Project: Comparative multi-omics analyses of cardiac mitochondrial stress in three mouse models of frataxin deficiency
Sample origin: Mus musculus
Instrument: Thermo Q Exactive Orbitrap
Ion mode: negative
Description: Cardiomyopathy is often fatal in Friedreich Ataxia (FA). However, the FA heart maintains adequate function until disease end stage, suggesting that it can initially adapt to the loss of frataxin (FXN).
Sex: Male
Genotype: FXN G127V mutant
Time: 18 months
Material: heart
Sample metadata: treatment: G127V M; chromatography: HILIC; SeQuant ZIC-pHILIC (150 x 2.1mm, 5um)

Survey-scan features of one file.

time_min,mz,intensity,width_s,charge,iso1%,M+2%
8.61,154.993,1.3e4,27,-,-,-
8.63,359.014,9.0e4,29,1,24,17
8.63,204.000,7.5e4,22,-,-,-
8.63,343.037,3.1e4,22,-,-,-
8.63,286.024,2.3e4,10,-,-,-
8.63,383.983,2.2e4,21,-,-,-
8.63,108.020,2.1e4,22,-,-,-
8.63,223.138,1.6e4,9,-,-,-
8.63,241.217,1.5e4,35,-,-,-
8.63,443.992,1.4e4,11,-,-,-
8.63,138.067,1.2e4,14,-,-,-
8.63,232.046,1.1e4,15,-,-,-
8.65,374.992,6.4e4,29,-,-,-
8.65,301.980,5.0e4,24,-,-,-
8.65,441.017,4.3e4,29,-,-,-
8.65,456.995,3.2e4,16,-,-,-
8.65,361.989,2.9e4,20,-,-,-
8.65,236.992,2.4e4,21,-,-,-
8.65,163.051,2.0e4,109,-,-,-
8.65,523.020,2.0e4,15,-,-,-
8.65,263.117,1.9e4,10,-,-,-
8.65,368.006,1.4e4,6,-,-,-
8.65,277.144,1.2e4,14,-,-,-
8.68,150.001,4.9e4,41,-,-,-
8.68,154.025,3.6e4,11,-,-,-
8.68,300.009,1.9e4,27,-,-,-
8.68,234.976,1.6e4,30,-,-,-
8.68,143.054,1.5e4,15,-,-,-
8.68,425.040,1.4e4,6,-,-,-
8.72,149.998,8.5e4,5,-,-,-
8.72,128.038,4.0e4,5,-,-,-
8.72,144.038,1.6e4,31,-,-,-
8.72,241.035,1.2e4,12,-,-,-
8.74,177.047,2.1e4,54,-,-,-
8.74,111.028,1.9e4,29,-,-,-
8.74,128.018,1.5e4,29,-,-,-
8.74,108.996,1.2e4,9,-,-,-
8.76,155.010,8.8e4,12,-,-,-
8.76,202.987,6.0e4,74,-,-,-
8.76,195.044,4.4e4,14,-,-,-
8.76,283.078,1.8e4,9,-,-,-
8.76,185.057,1.8e4,25,-,-,-
8.76,305.096,1.6e4,9,-,-,-
8.76,93.009,1.2e4,26,-,-,-
8.78,89.003,9.3e4,22,-,-,-
8.78,384.112,1.7e4,17,-,-,-
8.78,153.067,1.3e4,20,-,-,-
8.78,156.001,1.2e4,36,-,-,-
8.80,223.093,1.1e5,14,-,-,-
8.80,127.001,9.5e4,37,-,-,-
8.80,187.109,2.9e4,9,-,-,-
8.80,125.900,2.2e4,21,-,-,-
8.80,152.071,1.4e4,47,-,-,-
8.80,105.038,1.4e4,15,-,-,-
8.82,378.108,5.8e4,19,-,-,-
8.82,99.045,3.2e4,143,-,-,-
8.82,460.111,2.0e4,19,-,-,-
8.82,144.103,2.0e4,10,-,-,-
8.82,144.045,1.8e4,62,-,-,-
8.82,539.213,1.5e4,9,-,-,-
8.82,144.992,1.5e4,17,-,-,-
8.82,205.025,1.4e4,15,-,-,-
8.84,259.013,5.2e4,19,-,-,-
8.84,183.027,5.0e4,16,-,-,-
8.84,542.329,4.9e4,10,-,-,-
8.84,187.072,4.8e4,17,-,-,-
8.84,189.030,3.1e4,120,-,-,-
8.84,225.055,2.5e4,11,-,-,-
8.84,243.036,2.4e4,16,-,-,-
8.84,544.308,2.2e4,7,-,-,-
8.84,139.040,2.1e4,9,-,-,-
8.84,265.030,2.0e4,17,-,-,-
8.84,540.349,2.0e4,6,-,-,-
8.84,300.143,1.7e4,11,-,-,-
8.84,169.025,1.7e4,29,-,-,-
8.84,165.055,1.6e4,41,-,-,-
8.86,190.036,6.1e4,24,-,-,-
8.86,210.983,4.8e4,17,-,-,-
8.86,299.091,4.6e4,16,-,-,-
8.86,250.129,4.4e4,15,-,-,-
8.86,209.030,3.9e4,17,-,-,-
8.86,379.244,1.9e4,6,-,-,-
8.86,173.056,1.9e4,21,-,-,-
8.86,357.180,1.6e4,9,-,-,-
8.86,82.030,1.2e4,9,-,-,-
8.86,181.050,1.1e4,6,-,-,-
8.88,302.122,1.1e5,19,1,15,-
8.88,142.998,1.0e5,20,-,-,-
8.88,226.012,6.1e4,19,-,-,-
8.88,112.988,4.4e4,42,-,-,-
8.88,169.098,4.2e4,17,-,-,-
8.88,121.004,2.7e4,102,-,-,-
8.88,109.008,2.4e4,15,-,-,-
8.88,228.009,2.2e4,17,-,-,-
8.88,278.077,2.1e4,17,-,-,-
8.88,128.039,2.1e4,52,-,-,-
8.88,154.037,1.5e4,9,-,-,-
8.88,159.041,1.3e4,7,-,-,-
8.90,199.072,1.1e5,16,-,-,-
8.90,341.171,6.2e4,11,-,-,-
8.90,362.130,5.3e4,19,-,-,-
8.90,201.088,3.0e4,11,-,-,-
8.90,171.077,2.2e4,12,-,-,-
8.90,220.128,1.8e4,10,-,-,-
8.90,182.013,1.8e4,12,-,-,-
8.90,153.055,1.6e4,20,-,-,-
8.90,204.124,1.6e4,10,-,-,-
8.90,185.045,1.4e4,40,-,-,-
8.90,115.023,1.4e4,35,-,-,-
8.90,110.044,1.3e4,12,-,-,-
8.90,97.041,1.2e4,11,-,-,-
8.92,130.014,2.8e4,83,-,-,-
8.92,94.981,2.4e4,95,-,-,-
8.92,149.010,2.2e4,88,-,-,-
8.92,93.009,2.1e4,6,-,-,-
8.92,216.087,1.6e4,15,-,-,-
8.92,256.059,1.6e4,12,-,-,-
8.92,118.030,1.5e4,16,-,-,-
8.92,341.016,1.3e4,19,-,-,-
8.92,200.056,1.3e4,14,-,-,-
8.92,502.276,1.3e4,5,-,-,-
8.94,308.116,2.8e4,9,-,-,-
8.94,248.094,2.7e4,9,-,-,-
8.94,109.001,2.3e4,10,-,-,-
8.94,119.031,2.2e4,35,-,-,-
8.94,119.039,2.2e4,87,-,-,-
8.94,119.030,2.1e4,98,-,-,-
8.94,196.025,1.4e4,54,-,-,-
8.94,207.044,1.3e4,7,-,-,-
8.96,343.187,3.0e4,7,-,-,-
8.96,423.175,2.5e4,11,-,-,-
8.96,198.090,2.5e4,7,-,-,-
8.96,204.030,2.1e4,123,-,-,-
8.96,146.012,1.2e4,12,-,-,-
8.99,215.033,1.1e5,16,-,-,-
8.99,72.993,1.1e5,200,-,-,-
8.99,217.029,4.0e4,17,-,-,-
8.99,192.023,2.1e4,12,-,-,-
8.99,175.051,1.8e4,41,-,-,-
8.99,153.067,1.4e4,12,-,-,-
9.01,98.967,6.2e4,24,-,-,-
9.01,249.126,6.0e4,9,-,-,-
9.01,140.986,5.8e4,14,-,-,-
9.01,272.054,2.8e4,11,-,-,-
9.01,201.113,2.3e4,29,-,-,-
9.01,248.130,1.6e4,5,-,-,-
9.01,237.098,1.6e4,15,-,-,-
9.01,111.045,1.5e4,50,-,-,-
9.01,265.044,1.4e4,5,-,-,-
9.01,112.012,1.4e4,11,-,-,-
9.03,120.066,1.1e5,17,-,-,-
9.03,162.056,1.4e4,11,-,-,-
9.05,262.069,9.9e4,14,-,-,-
9.05,89.046,7.5e4,15,-,-,-
9.05,322.078,3.5e4,14,-,-,-
9.05,242.052,2.5e4,16,-,-,-
9.05,238.025,2.3e4,12,-,-,-
9.05,246.057,2.1e4,32,-,-,-
9.07,220.996,5.7e4,86,-,-,-
9.07,338.056,4.8e4,11,-,-,-
9.07,100.961,3.6e4,65,-,-,-
9.07,420.058,3.1e4,11,-,-,-
9.07,125.900,1.9e4,41,-,-,-
9.07,344.072,1.8e4,11,-,-,-
9.07,361.012,1.5e4,32,-,-,-
9.07,176.056,1.4e4,22,-,-,-
9.09,118.969,5.5e4,54,-,-,-
9.09,138.023,4.5e4,12,-,-,-
9.09,159.077,3.3e4,25,-,-,-
9.09,181.085,1.5e4,11,-,-,-
9.09,195.041,1.4e4,34,-,-,-
9.09,138.039,1.3e4,39,-,-,-
9.09,144.981,1.1e4,14,-,-,-
9.09,167.021,1.1e4,12,-,-,-
9.11,132.982,5.2e4,46,-,-,-
9.11,166.072,4.5e4,17,-,-,-
9.11,256.996,3.5e4,47,-,-,-
9.11,94.925,3.0e4,18,-,-,-
9.11,110.001,2.7e4,132,-,-,-
9.11,137.967,2.0e4,59,-,-,-
9.11,132.066,1.9e4,24,-,-,-
9.11,234.975,1.8e4,28,-,-,-
9.11,166.026,1.6e4,21,-,-,-
9.11,414.985,1.6e4,10,-,-,-
9.11,219.992,1.5e4,20,-,-,-
9.13,374.992,8.3e4,36,-,-,-
9.13,176.981,7.8e4,49,1,21,-
9.13,168.836,6.4e4,13,-,-,-
9.13,92.928,4.2e4,16,-,-,-
9.13,163.061,4.2e4,24,-,-,-
9.13,113.061,3.0e4,52,-,-,-
9.13,180.096,2.4e4,9,-,-,-
9.13,154.036,1.2e4,16,-,-,-
9.15,359.014,1.1e5,40,1,24,-
9.15,170.833,9.7e4,14,-,-,-
9.15,441.017,6.0e4,40,1,23,-
9.15,172.830,5.1e4,13,-,-,-
9.15,194.955,4.9e4,45,-,-,-
9.15,187.010,4.8e4,50,-,-,-
9.15,209.969,4.3e4,16,-,-,-
9.15,456.995,3.8e4,35,-,-,-
9.15,343.037,3.4e4,40,-,-,-
9.15,523.020,3.3e4,41,-,-,-
9.15,255.019,1.9e4,23,-,-,-
9.15,211.036,1.9e4,41,-,-,-
9.15,119.025,1.8e4,18,-,-,-
9.15,170.082,1.7e4,31,-,-,-
9.15,517.003,1.4e4,9,-,-,-
9.17,425.040,2.0e4,36,-,-,-
9.17,182.950,2.0e4,14,-,-,-
9.17,338.998,1.6e4,40,-,-,-
9.17,168.005,1.5e4,10,-,-,-
9.17,145.025,1.2e4,29,-,-,-
9.19,121.944,5.4e4,19,-,-,-
9.19,188.905,1.5e4,13,-,-,-
9.19,191.046,1.5e4,53,-,-,-
9.19,111.045,1.3e4,5,-,-,-
9.19,193.062,1.2e4,13,-,-,-
9.21,178.978,3.6e4,38,-,-,-
9.21,206.994,2.1e4,15,-,-,-
9.21,366.033,1.5e4,40,-,-,-
9.21,168.914,1.4e4,10,-,-,-
9.24,168.078,4.2e4,14,-,-,-
9.24,108.996,2.0e4,27,-,-,-
9.24,205.025,1.3e4,14,-,-,-
9.24,286.003,1.2e4,9,-,-,-
9.26,158.040,5.2e4,32,-,-,-
9.26,258.984,2.9e4,45,-,-,-
9.26,150.948,1.5e4,32,-,-,-
9.26,100.012,1.2e4,41,-,-,-
9.26,220.082,1.1e4,10,-,-,-
9.26,416.973,1.1e4,9,-,-,-
9.28,141.011,2.2e4,62,-,-,-
9.28,260.981,1.9e4,37,-,-,-
9.28,334.970,1.7e4,30,-,-,-
9.28,282.980,1.3e4,6,-,-,-
9.28,111.028,1.3e4,14,-,-,-
9.28,130.060,1.1e4,19,-,-,-
9.30,114.031,5.3e4,21,-,-,-
9.30,216.992,1.8e4,22,-,-,-
9.30,217.014,1.4e4,34,-,-,-
9.30,162.056,1.3e4,14,-,-,-
9.30,140.010,1.3e4,12,-,-,-
9.30,209.056,1.3e4,19,-,-,-
9.30,263.035,1.2e4,10,-,-,-
9.30,125.047,1.2e4,35,-,-,-
9.32,173.093,8.3e4,14,-,-,-
9.32,164.994,2.9e4,97,-,-,-
9.32,148.015,2.4e4,100,-,-,-
9.32,429.126,1.8e4,13,-,-,-
9.32,165.055,1.4e4,20,-,-,-
9.32,158.034,1.3e4,10,-,-,-
9.34,171.066,8.0e4,22,-,-,-
9.34,149.045,7.4e4,17,-,-,-
9.34,149.988,3.8e4,91,-,-,-
9.34,109.000,2.7e4,119,-,-,-
9.34,315.026,2.2e4,14,-,-,-
9.34,97.004,2.1e4,28,-,-,-
9.34,127.076,1.8e4,96,-,-,-
9.36,192.088,5.0e4,13,-,-,-
9.36,157.062,2.9e4,33,-,-,-
9.36,166.054,2.4e4,77,-,-,-
9.36,417.571,2.4e4,29,-,-,-
9.36,190.072,2.2e4,10,-,-,-
9.36,191.035,2.1e4,108,-,-,-
9.36,236.992,1.8e4,41,-,-,-
9.36,158.126,1.3e4,10,-,-,-
9.39,239.040,7.5e4,19,-,-,-
9.39,321.043,3.0e4,17,-,-,-
9.39,397.028,2.3e4,17,-,-,-
9.39,193.013,2.1e4,22,-,-,-
9.39,192.103,1.4e4,17,-,-,-
9.39,131.054,1.4e4,17,-,-,-
9.41,220.032,2.9e4,19,-,-,-
9.41,142.998,2.4e4,14,-,-,-
9.41,242.014,2.4e4,18,-,-,-
9.41,381.051,1.6e4,14,-,-,-
9.41,241.093,1.5e4,10,-,-,-
9.41,276.958,1.5e4,35,-,-,-
9.41,244.985,1.3e4,20,-,-,-
9.41,250.145,1.2e4,20,-,-,-
9.43,214.996,3.1e4,19,-,-,-
9.43,538.998,1.9e4,39,-,-,-
9.43,152.071,1.2e4,29,-,-,-
9.43,119.025,1.1e4,9,-,-,-
9.45,159.041,2.7e4,29,-,-,-
9.45,204.000,2.5e4,45,-,-,-
9.45,173.057,1.9e4,17,-,-,-
9.45,175.051,1.7e4,51,-,-,-
9.47,263.012,2.0e4,38,-,-,-
9.47,168.033,1.6e4,9,-,-,-
9.47,211.036,1.6e4,17,-,-,-
9.47,154.993,1.1e4,9,-,-,-
9.49,244.067,6.6e4,18,-,-,-
9.49,89.007,3.0e4,100,-,-,-
9.49,157.025,1.9e4,88,-,-,-
9.49,168.041,1.4e4,37,-,-,-
9.49,120.035,1.4e4,10,-,-,-
9.52,150.001,5.0e4,50,-,-,-
9.52,383.114,3.9e4,14,-,-,-
9.52,202.029,2.7e4,19,-,-,-
9.52,447.034,2.5e4,43,-,-,-
9.52,109.008,2.3e4,52,-,-,-
9.52,177.034,1.7e4,54,-,-,-
9.52,115.021,1.5e4,31,-,-,-
9.52,163.999,1.2e4,34,-,-,-
9.54,381.009,7.8e4,45,-,-,-
9.54,365.031,6.4e4,45,-,-,-
9.54,274.962,4.6e4,44,-,-,-
9.54,463.012,3.1e4,43,-,-,-
9.54,196.029,2.6e4,11,-,-,-
9.54,121.041,2.0e4,91,-,-,-
9.54,175.072,1.9e4,12,-,-,-
9.54,161.010,1.9e4,88,-,-,-
9.54,352.104,1.4e4,32,-,-,-
9.56,99.006,9.1e4,55,-,-,-
9.56,305.023,3.2e4,45,-,-,-
9.56,356.965,2.4e4,41,-,-,-
9.56,141.023,1.8e4,11,-,-,-
9.56,119.025,1.8e4,12,-,-,-
9.56,171.041,1.7e4,34,-,-,-
9.56,429.050,1.3e4,22,-,-,-
9.56,110.044,1.3e4,13,-,-,-
9.56,160.025,1.2e4,16,-,-,-
9.56,170.082,1.2e4,21,-,-,-
9.56,185.057,1.2e4,12,-,-,-
9.58,134.895,9.9e4,30,-,-,-
9.58,152.996,7.7e4,31,-,-,-
9.58,136.891,3.3e4,30,-,-,-
9.58,107.956,1.3e4,8,-,-,-
9.60,223.020,9.4e4,46,-,-,-
9.60,164.039,8.0e4,13,-,-,-
9.60,235.953,3.6e4,25,-,-,-
9.60,172.958,2.4e4,46,-,-,-
9.60,150.042,2.2e4,30,-,-,-
9.60,286.003,2.0e4,17,-,-,-
9.60,128.040,1.9e4,50,-,-,-
9.60,301.980,1.7e4,40,-,-,-
9.60,246.041,1.5e4,9,-,-,-
9.60,263.033,1.4e4,12,-,-,-
9.60,185.045,1.2e4,12,-,-,-
9.63,219.977,3.9e4,48,-,-,-
9.63,181.050,1.7e4,48,-,-,-
9.63,144.981,1.4e4,34,-,-,-
9.65,246.981,2.2e4,43,-,-,-
9.65,109.001,2.1e4,29,-,-,-
9.65,144.992,1.2e4,14,-,-,-
9.67,194.906,3.7e4,24,-,-,-
9.67,181.009,2.6e4,48,-,-,-
9.67,208.934,2.2e4,41,-,-,-
9.67,146.082,2.1e4,17,-,-,-
9.67,83.014,1.5e4,10,-,-,-
9.69,784.148,1.0e5,12,1,36,-
9.69,116.928,8.3e4,44,-,-,-
9.69,391.571,2.3e4,10,-,-,-
9.69,340.987,1.9e4,40,-,-,-
9.69,806.130,1.6e4,8,-,-,-
9.69,178.973,1.5e4,21,-,-,-
9.69,191.046,1.3e4,14,-,-,-
9.71,125.900,1.7e4,18,-,-,-
9.71,119.031,1.7e4,32,-,-,-
9.71,153.067,1.7e4,38,-,-,-
9.74,177.048,2.0e4,62,-,-,-
9.74,302.073,1.9e4,10,-,-,-
9.76,370.054,4.2e4,5,-,-,-
9.76,354.077,3.8e4,5,-,-,-
9.76,275.054,1.7e4,13,-,-,-
9.76,128.072,1.6e4,21,-,-,-
9.76,145.041,1.6e4,44,-,-,-
9.76,206.046,1.2e4,9,-,-,-
9.76,156.998,1.2e4,12,-,-,-
9.78,135.031,7.2e4,11,-,-,-
9.78,132.030,7.0e4,35,-,-,-
9.78,294.069,4.9e4,8,-,-,-
9.78,163.061,4.1e4,14,-,-,-
9.78,348.087,3.8e4,10,-,-,-
9.78,365.116,3.6e4,5,-,-,-
9.78,133.041,1.8e4,123,-,-,-
9.78,241.217,1.7e4,41,-,-,-
9.78,171.030,1.2e4,15,-,-,-
9.80,149.045,1.0e5,12,-,-,-
9.80,152.045,4.9e4,118,-,-,-
9.80,190.018,4.6e4,9,-,-,-
9.80,341.072,2.9e4,9,-,-,-
9.80,228.030,2.4e4,11,-,-,-
9.80,112.987,1.9e4,34,-,-,-
9.80,149.035,1.5e4,43,-,-,-
9.82,211.039,6.7e4,10,-,-,-
9.82,436.164,6.7e4,7,-,-,-
9.82,359.099,5.9e4,23,-,-,-
9.82,274.177,4.7e4,9,-,-,-
9.82,343.122,4.7e4,18,-,-,-
9.82,292.072,3.6e4,14,-,-,-
9.82,583.198,3.0e4,10,-,-,-
9.82,203.104,2.9e4,12,-,-,-
9.82,192.051,2.1e4,10,-,-,-
9.82,368.108,1.7e4,7,-,-,-
9.82,128.018,1.6e4,40,-,-,-
9.84,430.147,7.0e4,23,-,-,-
9.84,310.115,6.8e4,11,-,-,-
